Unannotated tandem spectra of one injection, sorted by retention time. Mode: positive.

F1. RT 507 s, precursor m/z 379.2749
• 113.056(1000)
• 95.047(494)
• 135.113(132)
• 121.097(123)
• 93.067(96)
• 131.082(95)
• 95.083(93)
• 133.097(91)
• 301.245(89)
• 107.046(85)
• 145.097(82)
• 105.067(76)
• 107.082(74)
• 119.082(74)
• 81.068(73)
• 219.205(72)
• 147.113(72)
• 91.052(63)
• 114.060(61)
• 109.098(61)
• 81.032(60)
• 159.112(56)

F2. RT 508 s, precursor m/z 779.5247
• 401.256(1000)
• 402.260(260)
• 398.248(132)
• 398.749(73)

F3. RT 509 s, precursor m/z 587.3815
• 218.118(1000)
• 398.247(775)
• 209.114(561)
• 375.210(376)
• 398.748(336)
• 197.115(186)
• 417.221(159)
• 399.209(155)
• 333.202(144)
• 357.202(128)
• 370.249(126)
• 133.082(107)
• 227.121(105)
• 113.056(98)
• 188.109(97)
• 135.113(82)
• 399.250(72)
• 376.214(72)
• 219.011(59)
• 176.111(54)
• 177.105(53)
• 210.115(52)

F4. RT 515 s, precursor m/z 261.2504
• 93.067(1000)
• 105.041(573)
• 91.052(466)
• 107.082(459)
• 135.112(441)
• 121.098(292)
• 79.053(271)
• 95.046(219)
• 81.068(164)
• 77.037(146)
• 149.126(138)
• 105.067(128)
• 95.083(120)
• 133.096(87)
• 96.051(70)
• 109.097(67)
• 119.083(64)
• 67.053(57)
• 94.070(52)
• 119.054(45)
• 147.112(40)

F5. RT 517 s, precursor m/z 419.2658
• 419.268(1000)
• 342.273(185)
• 359.247(106)
• 107.083(60)
• 86.096(50)

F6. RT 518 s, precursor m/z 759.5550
• 403.271(1000)
• 379.272(301)
• 404.275(265)
• 184.068(83)
• 380.275(74)

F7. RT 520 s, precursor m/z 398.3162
• 321.270(1000)
• 322.273(254)
• 303.260(231)
• 95.083(204)
• 121.098(195)
• 377.227(185)
• 109.097(169)
• 119.081(162)
• 133.098(151)
• 359.218(143)
• 135.112(143)
• 81.032(122)
• 107.083(122)
• 285.249(120)
• 113.057(114)
• 219.125(110)
• 147.113(108)
• 93.067(107)
• 145.097(100)
• 131.081(97)
• 198.123(91)
• 81.068(90)

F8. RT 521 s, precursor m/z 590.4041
• 400.264(1000)
• 219.126(946)
• 400.766(568)
• 210.121(550)
• 377.226(433)
• 321.271(216)
• 401.225(194)
• 359.217(192)
• 401.267(154)
• 419.236(132)
• 198.122(98)
• 322.276(75)
• 360.216(75)
• 189.118(66)
• 219.011(56)
• 335.219(55)
• 220.130(51)
• 378.230(47)
• 402.256(45)

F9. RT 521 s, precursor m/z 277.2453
• 95.047(1000)
• 277.245(125)
• 67.054(103)
• 96.050(57)
• 81.068(45)
• 91.052(42)
• 109.062(41)

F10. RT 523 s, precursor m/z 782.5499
• 184.068(1000)
• 403.272(330)
• 782.550(149)
• 404.275(76)
• 185.071(75)

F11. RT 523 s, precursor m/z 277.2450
• 95.046(1000)
• 277.247(121)
• 67.053(116)
• 96.050(68)
• 81.068(62)
• 95.084(56)
• 79.052(50)
• 81.032(45)

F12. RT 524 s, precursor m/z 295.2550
• 113.056(1000)
• 95.047(386)
• 295.254(105)
• 114.058(62)

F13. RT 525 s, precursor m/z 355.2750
• 113.056(1000)
• 277.245(478)
• 95.047(456)
• 295.255(298)
• 278.249(77)
• 114.059(59)
• 296.258(54)

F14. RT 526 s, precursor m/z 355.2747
• 113.056(1000)
• 95.047(488)
• 277.245(406)
• 295.256(261)
• 114.059(73)
• 278.248(62)

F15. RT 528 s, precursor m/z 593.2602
• 593.260(1000)
• 591.245(167)
• 533.240(126)
• 534.245(46)
• 461.220(14)
• 505.209(14)
• 531.227(13)
• 460.213(13)
• 532.230(13)
• 565.266(9)
• 487.237(8)
• 535.245(7)

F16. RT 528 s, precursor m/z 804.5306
• 804.531(1000)
• 146.977(790)
• 621.469(789)
• 745.458(666)
• 622.471(312)
• 599.487(309)
• 746.461(284)
• 600.492(128)
• 502.314(79)
• 427.271(76)
• 747.462(74)
• 623.475(65)
• 465.225(60)
• 164.987(59)
• 86.095(50)
• 601.495(33)

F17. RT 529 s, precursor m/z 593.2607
• 593.260(1000)
• 533.242(175)
• 534.245(61)
• 591.245(58)
• 505.212(19)
• 461.219(19)
• 460.214(17)
• 565.265(12)
• 535.246(12)
• 564.223(12)
• 462.224(9)
• 447.206(7)

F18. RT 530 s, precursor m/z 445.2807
• 445.280(1000)
• 385.263(161)
• 386.268(25)
• 121.097(17)
• 81.069(14)
• 147.107(13)
• 119.079(13)
• 404.269(13)
• 125.018(12)

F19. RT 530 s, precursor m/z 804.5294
• 445.281(1000)
• 446.284(253)
• 804.531(173)
• 621.470(135)
• 381.287(132)
• 146.977(120)
• 745.457(113)
• 746.461(55)
• 622.473(54)
• 599.489(51)
• 385.261(49)
• 403.271(49)
• 447.288(43)

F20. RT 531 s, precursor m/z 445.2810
• 445.280(1000)
• 385.260(171)
• 386.265(61)
• 125.018(48)
• 133.096(30)
• 109.098(28)
• 443.316(27)
• 161.128(19)

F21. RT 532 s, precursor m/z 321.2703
• 113.056(1000)
• 95.047(469)
• 81.068(160)
• 95.083(156)
• 109.098(113)
• 321.270(73)
• 93.067(70)
• 114.061(62)
• 96.051(49)
• 119.081(49)
• 239.195(47)
• 121.097(45)
• 133.095(45)

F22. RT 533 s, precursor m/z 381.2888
• 113.056(1000)
• 95.046(438)
• 303.260(253)
• 381.286(137)
• 321.270(112)
• 239.194(92)
• 221.183(75)
• 135.112(71)
• 121.097(67)
• 133.096(61)
• 95.083(59)
• 145.097(56)
• 131.082(56)
• 114.059(55)
• 109.098(50)
• 285.250(47)
• 119.082(47)
• 225.179(46)
• 207.169(45)
• 81.032(44)
• 304.264(44)

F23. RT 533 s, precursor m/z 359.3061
• 95.083(1000)
• 109.098(703)
• 81.068(441)
• 123.113(300)
• 97.098(201)
• 83.084(139)
• 137.128(132)
• 281.276(129)
• 111.113(94)
• 67.053(87)
• 96.086(69)
• 263.265(67)
• 110.101(55)
• 69.069(50)
• 79.052(47)
• 151.143(43)

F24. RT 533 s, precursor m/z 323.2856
• 113.056(1000)
• 95.083(485)
• 95.047(371)
• 81.068(257)
• 109.097(255)
• 123.112(91)
• 114.059(74)
• 97.099(63)
• 83.083(61)
• 239.194(60)
• 67.053(59)
• 135.114(58)
• 133.097(55)
• 93.067(45)
• 79.051(43)
• 119.082(42)
• 91.051(40)

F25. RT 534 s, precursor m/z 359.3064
• 95.083(1000)
• 109.098(608)
• 81.068(467)
• 123.113(245)
• 97.098(171)
• 83.084(135)
• 137.128(113)
• 67.053(101)
• 281.277(92)
• 111.113(81)
• 96.086(65)
• 263.267(49)
• 69.069(45)
• 110.101(44)

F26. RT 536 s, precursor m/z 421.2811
• 421.282(1000)
• 361.260(69)
• 184.067(50)
• 163.010(36)
• 188.998(32)
• 142.999(30)
• 81.067(23)
• 203.020(23)
• 163.146(23)
• 363.279(23)

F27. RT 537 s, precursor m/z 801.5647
• 403.271(1000)
• 421.281(661)
• 621.470(544)
• 146.977(480)
• 745.460(440)
• 404.276(220)
• 599.489(190)
• 407.303(170)
• 746.464(157)
• 622.472(149)
• 422.285(132)
• 435.260(83)
• 423.296(74)
• 600.490(66)
• 465.228(44)
• 164.988(44)

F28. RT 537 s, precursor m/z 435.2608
• 435.260(1000)
• 375.240(395)
• 95.083(83)
• 376.245(79)
• 233.219(40)
• 109.098(37)
• 293.237(27)
• 123.113(24)
• 121.098(22)
• 135.113(22)
• 81.069(21)
• 342.272(18)

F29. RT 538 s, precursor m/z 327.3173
• 95.083(1000)
• 109.098(626)
• 81.068(396)
• 123.114(159)
• 67.053(121)
• 137.130(96)
• 83.083(96)
• 97.096(76)
• 79.052(74)
• 110.101(57)
• 121.097(54)
• 93.066(51)
• 135.113(48)
• 149.126(43)

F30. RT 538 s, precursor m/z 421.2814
• 421.281(1000)
• 361.261(66)
• 241.245(61)
• 184.069(42)
• 163.011(33)
• 189.000(30)
• 125.020(25)
• 330.274(22)
• 321.268(22)
• 109.099(16)

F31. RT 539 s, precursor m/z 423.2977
• 423.297(1000)
• 421.282(477)
• 95.047(64)
• 361.261(47)
• 363.279(37)
• 125.017(36)
• 135.113(27)
• 131.081(25)
• 301.240(23)
• 109.098(22)
• 107.079(20)

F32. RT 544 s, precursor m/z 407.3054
• 405.287(1000)
• 337.197(353)
• 95.083(86)
• 338.203(69)
• 135.113(66)
• 147.118(63)
• 107.084(62)
• 91.050(58)
• 319.181(57)
• 81.068(54)
• 121.097(51)
• 133.098(46)
• 305.277(46)

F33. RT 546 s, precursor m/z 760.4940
• 575.490(1000)
• 576.493(438)
• 184.068(101)
• 577.496(86)
• 350.260(61)
• 313.266(50)
• 239.230(50)
• 337.264(47)
• 263.229(45)

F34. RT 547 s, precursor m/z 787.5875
• 405.288(1000)
• 184.068(459)
• 406.291(266)
• 185.071(104)
• 784.557(58)

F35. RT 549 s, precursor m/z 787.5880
• 405.288(1000)
• 184.068(883)
• 406.291(272)
• 185.071(197)
• 784.557(90)
• 186.073(69)

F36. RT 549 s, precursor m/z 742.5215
• 601.504(1000)
• 602.508(436)
• 599.489(113)
• 603.513(90)
• 263.229(55)
• 265.245(52)
• 561.476(48)
• 600.492(46)
• 337.266(45)

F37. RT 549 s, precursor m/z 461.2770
• 461.277(1000)
• 401.257(367)
• 402.259(126)
• 107.083(43)
• 121.097(37)
• 95.083(35)
• 109.098(29)
• 135.113(29)
• 149.126(25)
• 341.235(20)
• 93.067(19)
• 319.256(17)
• 123.111(16)
• 259.236(16)
• 79.053(15)

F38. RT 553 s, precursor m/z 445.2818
• 445.281(1000)
• 385.262(139)
• 386.265(33)
• 303.261(30)
• 95.081(12)
• 81.031(10)
• 133.098(9)
• 119.083(9)
• 304.263(8)
• 123.076(7)
• 131.082(7)
• 81.066(7)
• 135.113(6)
• 97.097(6)
• 83.008(6)
• 93.067(6)

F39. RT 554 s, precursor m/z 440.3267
• 303.261(1000)
• 121.098(373)
• 81.031(359)
• 285.250(345)
• 131.082(315)
• 133.097(307)
• 95.083(288)
• 438.491(281)
• 135.112(264)
• 109.098(263)
• 119.082(258)
• 173.128(252)
• 123.077(248)
• 145.098(244)
• 107.083(229)
• 304.264(205)
• 385.264(190)
• 159.112(174)
• 147.112(173)
• 137.093(162)
• 105.067(152)
• 93.067(144)

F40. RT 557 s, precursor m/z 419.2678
• 419.268(1000)
• 277.247(448)
• 184.069(196)
• 359.249(98)
• 189.000(94)
• 278.250(77)
• 163.009(71)
• 124.995(65)
• 157.010(48)
• 174.985(43)
• 225.033(38)
• 95.081(34)
• 86.096(31)
• 169.001(28)
• 199.023(28)
• 185.003(27)
• 183.024(26)
• 130.997(25)
• 360.260(25)
• 135.108(24)
• 198.990(24)
• 279.249(24)

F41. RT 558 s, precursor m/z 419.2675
• 419.266(1000)
• 277.246(576)
• 359.247(227)
• 95.046(171)
• 184.068(145)
• 163.009(108)
• 124.995(92)
• 278.249(89)
• 189.000(73)
• 154.994(68)
• 174.984(49)
• 181.008(42)
• 81.068(41)
• 185.003(37)
• 130.998(35)
• 109.100(34)
• 86.093(32)
• 181.049(32)

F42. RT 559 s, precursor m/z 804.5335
• 405.288(1000)
• 804.534(811)
• 146.978(686)
• 621.472(655)
• 423.298(600)
• 745.461(524)
• 622.474(293)
• 746.466(258)
• 599.490(247)
• 406.292(245)
• 419.267(216)
• 407.303(152)
• 424.301(122)
• 600.495(101)
• 747.469(72)
• 420.269(70)
• 86.095(56)
• 465.227(53)
• 164.987(48)
• 623.479(43)
• 184.068(43)

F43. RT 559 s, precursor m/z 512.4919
• 300.283(1000)
• 282.272(750)
• 512.494(364)
• 509.571(257)
• 283.276(250)
• 301.286(240)
• 256.257(184)
• 252.262(173)
• 270.273(122)
• 254.278(102)
• 264.263(91)
• 300.245(82)
• 510.577(68)
• 60.046(61)
• 135.110(59)
• 494.485(59)
• 95.083(51)
• 265.242(46)
• 114.059(42)
• 254.242(41)

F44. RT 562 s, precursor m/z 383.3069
• 113.057(1000)
• 305.277(680)
• 95.047(473)
• 323.286(417)
• 306.280(91)
• 114.061(73)
• 324.291(55)
• 95.083(49)

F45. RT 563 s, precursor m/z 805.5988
• 405.289(1000)
• 423.299(957)
• 406.292(265)
• 424.303(243)
• 146.978(53)
• 621.471(48)
• 745.462(46)

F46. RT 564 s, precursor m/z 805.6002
• 621.472(1000)
• 745.462(957)
• 146.978(892)
• 599.491(403)
• 746.464(380)
• 622.474(377)
• 423.299(269)
• 405.287(216)
• 600.496(147)
• 465.228(97)
• 747.465(96)
• 424.303(70)
• 623.477(70)
• 406.295(68)
• 86.094(68)
• 502.321(54)
• 164.987(51)
• 403.273(48)

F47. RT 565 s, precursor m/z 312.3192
• 312.319(1000)
• 88.074(111)
• 71.050(11)
• 310.307(8)
• 242.277(7)
• 105.031(7)

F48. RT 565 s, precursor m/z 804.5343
• 804.535(1000)
• 146.978(742)
• 745.462(716)
• 621.472(706)
• 622.474(300)
• 746.467(299)
• 599.491(271)
• 600.495(133)
• 747.468(77)
• 623.476(75)
• 465.226(64)
• 86.095(59)
• 164.989(58)
• 502.317(50)
• 423.302(35)
• 184.065(33)
• 147.981(31)
• 601.499(30)

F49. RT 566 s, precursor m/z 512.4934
• 300.283(1000)
• 282.273(917)
• 512.493(338)
• 256.256(291)
• 301.286(243)
• 509.578(210)
• 283.278(198)
• 270.272(173)
• 264.263(114)
• 252.263(97)
• 510.577(85)
• 284.280(48)
• 494.483(46)
• 254.280(46)
• 265.260(41)

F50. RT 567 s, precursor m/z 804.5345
• 804.535(1000)
• 621.472(656)
• 146.977(655)
• 745.461(551)
• 746.467(292)
• 622.474(281)
• 599.491(234)
• 600.495(103)
• 747.468(77)
• 465.229(60)
• 86.095(58)
• 623.480(58)
• 164.988(50)
• 184.068(38)
• 263.231(34)
• 502.320(33)

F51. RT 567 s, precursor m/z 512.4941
• 300.283(1000)
• 282.272(887)
• 512.490(335)
• 509.577(295)
• 301.285(245)
• 256.255(223)
• 283.275(177)
• 270.273(138)
• 264.261(134)
• 252.259(115)
• 510.577(83)
• 254.277(77)
• 254.239(49)
• 257.261(47)

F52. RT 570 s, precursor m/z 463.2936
• 463.293(1000)
• 403.274(320)
• 404.278(82)
• 95.083(67)
• 109.098(51)
• 123.113(38)
• 261.250(34)
• 81.066(27)
• 135.112(24)
• 405.282(19)
• 67.054(19)
• 321.274(15)
• 97.098(13)

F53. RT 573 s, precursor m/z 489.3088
• 489.309(1000)
• 429.289(280)
• 430.292(89)
• 121.098(24)
• 135.113(23)
• 95.084(20)
• 109.098(18)
• 107.083(18)
• 287.266(16)
• 81.068(16)
• 149.130(16)
• 161.129(15)
• 431.294(13)
• 93.067(13)
• 133.098(13)

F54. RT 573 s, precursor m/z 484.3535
• 429.289(1000)
• 121.098(424)
• 135.114(418)
• 287.267(337)
• 95.083(304)
• 107.083(231)
• 109.098(212)
• 149.128(186)
• 175.144(182)
• 347.288(179)
• 161.129(172)
• 93.068(169)
• 147.112(150)
• 119.081(144)
• 81.068(141)
• 123.114(133)
• 163.144(121)
• 205.189(106)
• 133.097(104)
• 105.067(98)
• 177.160(94)
• 137.131(92)

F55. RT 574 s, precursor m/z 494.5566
• 494.556(1000)
• 491.315(142)
• 492.316(54)
• 431.296(35)
• 242.274(14)
• 430.292(12)
• 270.308(10)
• 432.293(10)
• 429.289(9)
• 121.097(8)
• 452.304(8)
• 136.118(8)

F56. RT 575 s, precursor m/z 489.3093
• 489.309(1000)
• 429.288(308)
• 430.293(100)
• 121.097(39)
• 135.114(37)
• 95.084(30)
• 109.099(30)
• 287.269(22)
• 93.068(19)
• 107.083(19)
• 369.268(17)
• 133.099(16)
• 175.144(15)
• 149.129(15)
• 147.113(14)
• 81.067(13)
• 79.054(13)

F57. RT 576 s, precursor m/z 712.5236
• 575.492(1000)
• 260.232(247)
• 576.497(202)
• 261.235(55)
• 532.464(53)
• 306.272(45)
• 263.230(41)

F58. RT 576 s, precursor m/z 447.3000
• 447.299(1000)
• 305.275(106)
• 387.278(106)
• 388.269(38)
• 306.285(34)
• 287.258(26)
• 81.033(23)
• 133.098(23)

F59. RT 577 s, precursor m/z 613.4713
• 613.472(1000)
• 335.251(469)
• 261.216(182)
• 595.462(158)
• 259.199(126)
• 337.266(119)
• 135.113(100)
• 147.113(98)
• 109.099(98)
• 121.099(95)
• 336.255(93)
• 133.098(92)
• 149.128(92)
• 95.083(87)
• 173.128(83)
• 596.463(83)
• 161.129(76)
• 333.236(71)
• 521.427(69)
• 123.113(68)
• 119.083(63)
• 159.113(61)

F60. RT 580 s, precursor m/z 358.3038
• 358.304(1000)
• 150.088(553)
• 152.104(340)
• 110.058(182)
• 124.073(121)
• 330.310(117)
• 138.089(100)
• 136.072(84)
• 122.092(67)
• 164.102(53)
• 356.286(44)
• 151.090(43)
• 108.079(37)
• 95.084(36)
• 178.120(29)
• 82.063(28)
• 153.106(27)
• 81.069(27)
• 84.044(27)
• 274.212(27)
• 260.192(26)
• 94.064(24)

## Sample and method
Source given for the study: food metagenome
Acquired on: maXis
Extract: ethanol
Material: food and beverage
Method: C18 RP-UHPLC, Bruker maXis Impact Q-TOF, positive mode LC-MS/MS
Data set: Global Foodomics dataset 3500
Repository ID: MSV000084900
